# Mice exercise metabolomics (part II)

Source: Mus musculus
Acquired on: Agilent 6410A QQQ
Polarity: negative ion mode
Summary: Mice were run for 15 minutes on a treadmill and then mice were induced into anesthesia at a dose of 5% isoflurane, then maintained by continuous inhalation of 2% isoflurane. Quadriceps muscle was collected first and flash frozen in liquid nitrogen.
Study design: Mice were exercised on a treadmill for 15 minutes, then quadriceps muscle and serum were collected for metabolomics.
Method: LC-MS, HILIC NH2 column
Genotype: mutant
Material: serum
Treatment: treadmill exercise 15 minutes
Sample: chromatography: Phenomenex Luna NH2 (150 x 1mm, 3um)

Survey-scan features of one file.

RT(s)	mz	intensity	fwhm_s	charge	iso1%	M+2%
192	444.973	1.2e3	37	-	-	-
192	441.250	8.4e2	7	-	-	-
193	309.174	2.8e3	9	1	26	-
193	349.205	2.2e3	8	1	26	-
193	397.227	1.5e3	10	-	-	-
193	248.044	9.0e2	42	-	-	-
193	223.081	8.9e2	7	-	-	-
193	850.560	8.7e2	10	-	-	-
193	778.545	8.7e2	9	-	-	-
193	530.302	7.7e2	20	-	-	-
194	179.058	2.0e3	8	-	-	-
194	768.539	1.3e3	22	-	-	-
194	272.056	1.2e3	18	-	-	-
194	822.536	1.0e3	15	-	-	-
195	250.146	1.4e3	9	-	-	-
195	330.980	1.3e3	26	-	-	-
195	199.038	1.3e3	24	-	-	-
195	583.268	1.2e3	9	1	33	-
195	129.092	1.1e3	75	-	-	-
195	269.060	1.0e3	16	-	-	-
196	817.540	1.5e3	21	-	-	-
196	269.055	1.2e3	25	-	-	-
196	394.974	1.1e3	26	-	-	-
196	282.038	1.1e3	18	-	-	-
196	417.073	1.0e3	26	-	-	-
196	836.527	9.3e2	17	-	-	-
196	509.218	9.3e2	9	-	-	-
196	431.116	8.3e2	6	-	-	-
196	383.349	8.3e2	6	-	-	-
197	367.358	2.7e3	10	1	29	-
197	230.986	1.5e3	29	-	-	-
197	180.990	1.3e3	32	-	-	-
197	178.064	1.0e3	26	-	-	-
197	476.276	9.3e2	13	-	-	-
197	838.534	8.7e2	24	-	-	-
197	144.066	7.8e2	35	-	-	-
198	818.565	2.0e3	21	-	-	-
198	394.978	1.1e3	11	-	-	-
198	430.972	8.2e2	19	-	-	-
199	820.552	1.3e3	23	-	-	-
199	353.341	9.0e2	11	-	-	-
199	399.119	8.1e2	12	-	-	-
199	225.082	7.8e2	31	-	-	-
200	794.543	2.3e3	21	-	-	-
200	141.018	1.6e3	44	-	-	-
200	218.037	1.4e3	18	-	-	-
200	383.143	1.3e3	13	-	-	-
200	165.078	1.3e3	23	-	-	-
200	365.343	1.3e3	13	1	38	-
200	260.073	1.1e3	11	-	-	-
200	177.042	9.6e2	14	-	-	-
200	136.892	8.0e2	20	-	-	-
200	209.069	7.9e2	25	-	-	-
201	134.895	2.1e3	21	-	-	-
201	261.058	1.6e3	31	-	-	-
201	130.993	1.5e3	34	-	-	-
201	151.061	1.0e3	33	-	-	-
201	744.951	9.6e2	32	-	-	-
201	92.928	9.3e2	33	-	-	-
202	134.074	2.0e3	34	-	-	-
202	339.326	1.8e3	14	1	23	-
202	195.811	1.7e3	30	-	-	-
202	199.805	1.1e3	30	-	-	-
202	238.086	1.0e3	20	-	-	-
203	183.012	3.2e3	16	-	-	-
203	555.239	2.9e3	10	1	35	-
203	274.056	1.1e3	21	-	-	-
203	694.957	1.0e3	47	-	-	-
203	399.115	9.5e2	7	-	-	-
203	434.236	7.8e2	11	-	-	-
204	369.126	2.2e3	12	1	21	36
204	222.098	1.5e3	40	-	-	-
204	366.110	1.2e3	8	-	-	-
204	219.042	1.2e3	19	-	-	-
204	278.054	9.4e2	18	-	-	-
205	258.075	2.7e3	26	-	-	-
205	280.982	1.4e3	10	-	-	-
205	397.332	9.5e2	12	-	-	-
206	219.045	1.4e3	25	-	-	-
206	344.978	8.8e2	15	-	-	-
206	136.071	8.6e2	30	-	-	-
207	242.078	2.2e3	34	-	-	-
207	388.252	2.1e3	10	1	20	-
207	293.179	1.1e3	17	-	-	-
207	271.086	1.0e3	18	-	-	-
208	535.339	1.1e3	9	-	-	-
209	362.238	1.9e3	12	-	-	-
209	199.172	8.6e2	9	-	-	-
210	275.168	1.1e3	10	-	-	-
210	388.822	8.1e2	54	-	-	-
210	177.043	8.0e2	50	-	-	-
211	983.484	7.8e2	22	1	67	-
212	208.072	2.0e3	76	-	-	-
212	380.975	1.1e3	11	-	-	-
214	499.364	2.4e3	15	1	38	-
214	357.280	2.1e3	11	1	26	-
214	967.518	2.0e3	18	1	59	83
214	165.076	1.3e3	31	-	-	-
214	923.563	1.1e3	18	-	-	-
215	333.279	2.3e3	8	1	22	-
215	239.073	1.4e3	14	-	-	-
216	891.592	8.0e2	7	-	-	-
217	209.074	9.5e2	8	-	-	-
218	367.228	1.5e3	16	-	-	-
218	961.490	1.2e3	17	-	-	-
221	899.565	3.1e3	20	1	55	-
221	507.299	1.8e3	11	-	-	-
221	249.032	1.0e3	9	-	-	-
221	509.318	8.2e2	12	-	-	-
222	944.512	2.8e3	36	-	-	-
222	319.238	1.8e3	4	-	-	-
222	239.070	8.3e2	7	-	-	-
222	309.154	8.2e2	11	-	-	-
223	959.483	1.8e3	36	1	61	-
224	143.036	1.4e3	33	-	-	-
225	897.551	1.9e3	13	1	56	-
225	379.248	1.5e3	13	1	27	-
225	463.326	1.2e3	19	-	-	-
225	321.234	8.6e2	8	-	-	-
226	945.512	2.9e3	37	-	-	-
226	895.536	1.6e3	28	1	69	-
226	961.485	1.1e3	38	-	-	-
226	318.231	8.9e2	8	-	-	-
227	905.521	1.3e3	17	1	60	-
228	316.231	8.0e2	8	-	-	-
228	941.493	7.7e2	20	-	-	-
229	341.213	2.0e3	16	-	-	-
230	101.025	1.8e3	50	-	-	-
230	293.244	9.2e2	10	-	-	-
230	131.034	7.8e2	39	-	-	-
231	71.015	2.1e3	31	-	-	-
231	121.030	1.7e3	19	-	-	-
231	873.548	1.5e3	20	1	57	68
231	946.515	1.4e3	36	1	61	22
231	483.297	1.4e3	15	1	36	-
231	301.373	8.7e2	10	-	-	-
231	311.294	8.4e2	10	-	-	-
232	161.046	1.9e3	45	-	-	-
233	197.808	1.7e3	23	-	-	-
233	849.550	1.6e3	11	1	56	-
233	219.046	9.4e2	14	-	-	-
233	879.503	8.2e2	13	-	-	-
234	315.215	3.2e3	9	-	-	-
234	855.503	2.3e3	10	1	51	-
234	832.507	1.4e3	15	-	-	-
234	249.039	1.4e3	11	-	-	-
234	847.539	1.3e3	13	1	60	-
234	85.031	1.2e3	35	-	-	-
234	241.073	1.0e3	8	-	-	-
234	969.514	9.7e2	16	-	-	-
235	459.296	3.3e3	12	1	40	-
235	893.498	9.7e2	11	1	63	-
235	286.104	8.4e2	21	-	-	-
236	821.519	2.2e3	12	1	48	-
236	375.222	1.9e3	13	-	-	-
236	130.993	1.7e3	18	-	-	-
236	481.316	1.1e3	13	1	48	-
236	823.537	9.4e2	12	1	39	-
237	831.503	3.0e3	13	-	-	-
237	330.981	9.6e2	24	-	-	-
238	271.228	1.2e3	8	-	-	-
238	280.985	1.0e3	48	-	-	-
238	467.306	8.4e2	12	-	-	-
239	115.077	1.9e3	124	-	-	-
240	297.246	2.0e3	25	-	-	-
240	808.505	1.8e3	15	-	-	-
240	265.217	9.2e2	17	-	-	-
241	168.031	1.1e3	7	-	-	-
241	433.282	8.3e2	17	-	-	-
241	805.487	7.7e2	16	-	-	-
242	275.202	2.0e3	15	-	-	-
242	141.017	1.1e3	37	-	-	-
242	199.804	9.2e2	17	-	-	-
243	136.892	1.0e3	14	-	-	-
243	146.003	9.8e2	24	-	-	-
243	380.979	8.3e2	19	-	-	-
243	349.207	8.2e2	16	-	-	-
243	128.072	8.2e2	37	-	-	-
243	1038.606	8.2e2	14	1	47	-
244	152.044	1.7e3	27	-	-	-
246	312.139	1.3e3	13	-	-	-
247	203.995	1.4e3	15	-	-	-
247	243.061	1.2e3	9	-	-	-
247	285.266	1.0e3	12	-	-	-
247	94.926	9.8e2	39	-	-	-
247	252.204	7.9e2	8	-	-	-
248	342.137	1.6e3	13	-	-	-
248	224.056	9.6e2	11	-	-	-
248	357.061	9.1e2	69	-	-	-
249	269.243	2.0e3	10	1	25	-
249	239.201	1.0e3	14	-	-	-
250	445.083	7.9e2	17	-	-	-
251	555.273	2.4e3	20	1	37	-
251	343.228	2.0e3	18	-	-	-
252	203.996	1.3e3	43	-	-	-
252	240.130	1.2e3	6	-	-	-
252	114.030	9.8e2	35	-	-	-
253	395.291	2.3e3	22	-	-	-
253	187.008	2.0e3	13	-	-	-
255	195.139	1.8e3	18	-	-	-
255	249.185	9.7e2	18	-	-	-
255	511.303	9.0e2	15	-	-	-
256	898.319	1.4e3	75	-	-	-
256	267.235	1.1e3	5	-	-	-
256	417.071	9.4e2	26	-	-	-
257	212.066	2.0e3	76	-	-	-
259	762.507	1.5e3	65	1	51	-
260	746.512	1.2e3	70	-	-	-
260	792.549	1.0e3	15	-	-	-
260	235.178	8.8e2	18	-	-	-
261	342.134	1.9e3	11	-	-	-
262	284.118	2.0e3	13	-	-	-
262	124.009	1.2e3	27	-	-	-
262	262.135	8.0e2	10	-	-	-
263	225.186	2.9e3	20	1	26	-
263	790.539	2.7e3	82	-	-	-
263	319.228	2.6e3	19	1	33	-
264	483.273	1.8e3	19	1	33	-
265	97.029	1.8e3	57	-	-	-
265	243.063	1.7e3	43	-	-	-
265	1149.568	1.1e3	14	-	-	-
265	792.548	7.7e2	48	-	-	-
266	507.273	1.9e3	20	1	31	-
266	881.342	9.3e2	52	1	33	-
267	284.116	2.2e3	58	-	-	-
267	355.067	1.1e3	37	-	-	-
267	241.090	8.8e2	15	-	-	-
268	226.185	8.7e2	20	-	-	-
268	261.059	8.2e2	33	-	-	-
269	317.212	8.1e2	12	-	-	-
270	213.186	2.9e3	23	1	19	-
270	90.046	1.3e3	44	-	-	-
271	249.034	1.4e3	37	-	-	-
272	791.543	1.4e3	86	-	-	-
272	298.108	8.3e2	28	-	-	-
273	300.095	7.7e2	18	-	-	-
274	321.046	2.0e3	14	1	16	-
274	208.073	1.2e3	20	-	-	-
275	168.036	3.5e3	62	-	-	-
275	241.213	1.5e3	24	-	-	-
275	299.257	9.8e2	25	-	-	-
276	691.320	1.9e3	44	-	-	-
276	561.246	1.6e3	40	-	-	-
276	239.076	1.4e3	11	-	-	-
276	821.385	8.8e2	41	-	-	-
276	327.236	8.6e2	10	-	-	-
277	132.068	1.6e3	52	-	-	-
277	1149.058	1.4e3	35	-	-	-
277	299.252	7.7e2	16	-	-	-
278	261.056	9.0e2	20	-	-	-
280	1084.025	1.2e3	37	-	-	-
281	1150.557	1.3e3	38	-	-	-
281	417.069	8.2e2	14	-	-	-
281	172.960	8.1e2	24	-	-	-
282	559.248	3.3e3	42	1	28	-
282	692.315	2.6e3	38	-	-	-
283	125.019	1.3e3	18	-	-	-
283	1085.023	1.2e3	33	-	-	-
283	295.227	1.1e3	24	1	32	-
284	1149.559	1.3e3	41	2	149	-
286	428.179	1.2e3	45	-	-	-
286	1151.059	1.1e3	30	-	-	-
286	693.317	8.5e2	40	-	-	-
286	912.567	7.7e2	5	-	-	-
287	220.135	8.1e2	7	-	-	-
288	188.988	1.6e3	14	-	-	-
289	213.016	2.1e3	11	-	-	-
290	228.082	1.3e3	29	-	-	-
290	113.055	7.9e2	20	-	-	-
290	144.067	7.9e2	26	-	-	-
292	244.139	2.3e3	22	-	-	-
293	342.134	2.2e3	58	-	-	-
293	117.075	1.5e3	35	-	-	-
294	720.351	8.3e2	24	1	52	-
295	262.135	8.3e2	22	-	-	-
296	879.345	1.1e3	58	-	-	-
297	146.001	1.1e3	57	-	-	-
297	125.017	9.9e2	8	-	-	-
297	364.230	8.8e2	30	-	-	-
298	899.316	1.2e3	73	1	38	-
299	341.104	9.9e2	16	-	-	-
299	355.067	9.4e2	20	-	-	-
299	267.160	9.1e2	12	-	-	-
300	1084.535	7.8e2	6	-	-	-
301	185.156	1.9e3	27	-	-	-
302	239.079	2.8e3	24	-	-	-
302	220.130	2.1e3	7	-	-	-
302	327.144	1.6e3	26	-	-	-
302	271.227	9.2e2	22	-	-	-
302	474.192	7.8e2	20	-	-	-
304	458.214	1.9e3	26	-	-	-
304	896.322	1.9e3	73	-	-	-
304	230.987	1.2e3	8	-	-	-
304	331.145	1.2e3	7	-	-	-
306	236.106	2.0e3	21	-	-	-
306	180.061	9.4e2	34	-	-	-
307	387.166	3.2e3	41	-	-	-
307	190.018	2.6e3	93	-	-	-
307	488.250	1.3e3	19	-	-	-
308	367.106	1.3e3	23	-	-	-
308	219.140	9.3e2	18	-	-	-
308	153.021	8.4e2	8	-	-	-
309	239.078	3.5e3	35	-	-	-
310	221.153	2.6e3	7	-	-	-
310	152.045	2.1e3	39	-	-	-
310	345.095	8.8e2	29	-	-	-
310	271.089	8.4e2	13	-	-	-
311	220.128	2.9e3	8	-	-	-
312	147.046	2.4e3	24	-	-	-
312	254.035	8.0e2	7	-	-	-
312	381.091	7.9e2	9	-	-	-
313	249.035	3.0e3	13	-	-	-
313	198.073	2.2e3	34	-	-	-
313	334.149	1.4e3	15	-	-	-
313	345.087	1.2e3	12	-	-	-
313	343.129	1.1e3	11	-	-	-
314	554.211	1.5e3	26	-	-	-
314	180.991	1.5e3	44	-	-	-
314	199.170	1.1e3	32	-	-	-
314	283.029	9.4e2	16	-	-	-
315	1179.737	3.4e3	55	-	-	-
315	203.996	1.4e3	29	-	-	-
315	136.892	1.1e3	27	-	-	-
315	584.247	8.6e2	25	-	-	-
316	138.021	1.3e3	17	-	-	-
316	399.114	1.1e3	25	-	-	-
316	284.116	8.8e2	4	-	-	-
317	317.119	8.7e2	14	-	-	-
318	329.093	8.1e2	30	-	-	-
319	94.926	1.6e3	27	-	-	-
319	147.082	8.3e2	26	-	-	-
319	806.990	8.3e2	78	-	-	-
320	92.929	2.0e3	42	-	-	-
320	243.084	9.1e2	19	-	-	-
320	164.187	8.1e2	14	-	-	-
320	216.037	7.8e2	25	-	-	-
321	115.076	1.8e3	91	-	-	-
321	203.997	1.3e3	18	-	-	-
321	146.006	8.8e2	17	-	-	-
322	161.046	1.6e3	66	-	-	-
322	538.192	1.2e3	36	-	-	-
322	154.949	7.8e2	12	-	-	-
323	1180.740	2.4e3	54	1	41	-
323	341.102	1.0e3	11	-	-	-
323	473.186	9.0e2	17	-	-	-
323	388.139	7.9e2	6	-	-	-
325	404.106	1.0e3	32	-	-	-
325	171.009	9.2e2	16	-	-	-
325	177.045	8.6e2	32	-	-	-
325	380.977	8.4e2	43	-	-	-
327	329.096	9.5e2	12	-	-	-
327	343.120	8.7e2	15	-	-	-
327	217.122	8.3e2	14	-	-	-
328	217.118	8.7e2	21	-	-	-
329	417.074	1.2e3	51	-	-	-
330	208.073	1.7e3	42	-	-	-
331	318.097	1.3e3	16	-	-	-
331	199.805	1.0e3	46	-	-	-
331	177.041	9.3e2	20	-	-	-
331	488.249	8.5e2	7	-	-	-
331	288.067	7.8e2	15	-	-	-
332	315.254	1.8e3	28	-	-	-
332	341.107	1.2e3	26	-	-	-
332	890.588	8.7e2	20	1	53	-
332	149.048	8.5e2	19	-	-	-
332	101.027	8.3e2	9	-	-	-
332	430.977	7.9e2	36	-	-	-
333	345.091	1.3e3	22	-	-	-
333	381.094	1.1e3	31	-	-	-
333	907.534	9.7e2	22	-	-	-
334	872.638	3.3e3	28	-	-	-
334	294.072	2.4e3	42	-	-	-
334	221.069	1.2e3	63	-	-	-
335	888.575	2.2e3	21	1	59	-
335	682.244	1.5e3	27	1	46	31
335	863.564	1.3e3	26	-	-	-
336	908.541	2.1e3	17	-	-	-
336	274.054	1.6e3	45	-	-	-
336	351.230	1.2e3	20	-	-	-
336	271.085	8.3e2	23	-	-	-
337	873.642	2.1e3	24	1	37	-
337	906.530	1.7e3	20	-	-	-
337	263.056	1.3e3	24	-	-	-
338	261.057	3.1e3	36	-	-	-
338	858.523	9.4e2	12	-	-	-
338	866.586	8.7e2	36	-	-	-
338	865.577	8.3e2	12	-	-	-
339	230.987	1.4e3	50	-	-	-
340	195.811	2.0e3	37	-	-	-
340	388.140	7.9e2	11	-	-	-
340	347.090	7.7e2	21	-	-	-
341	220.118	1.4e3	21	-	-	-
341	435.049	9.5e2	21	-	-	-
341	494.971	8.0e2	91	-	-	-
341	265.149	7.8e2	32	-	-	-
342	870.621	1.5e3	26	1	61	-
342	864.574	1.5e3	32	-	-	-
342	208.936	1.1e3	31	-	-	-
342	271.089	1.0e3	21	-	-	-
343	878.498	3.2e3	22	1	55	-
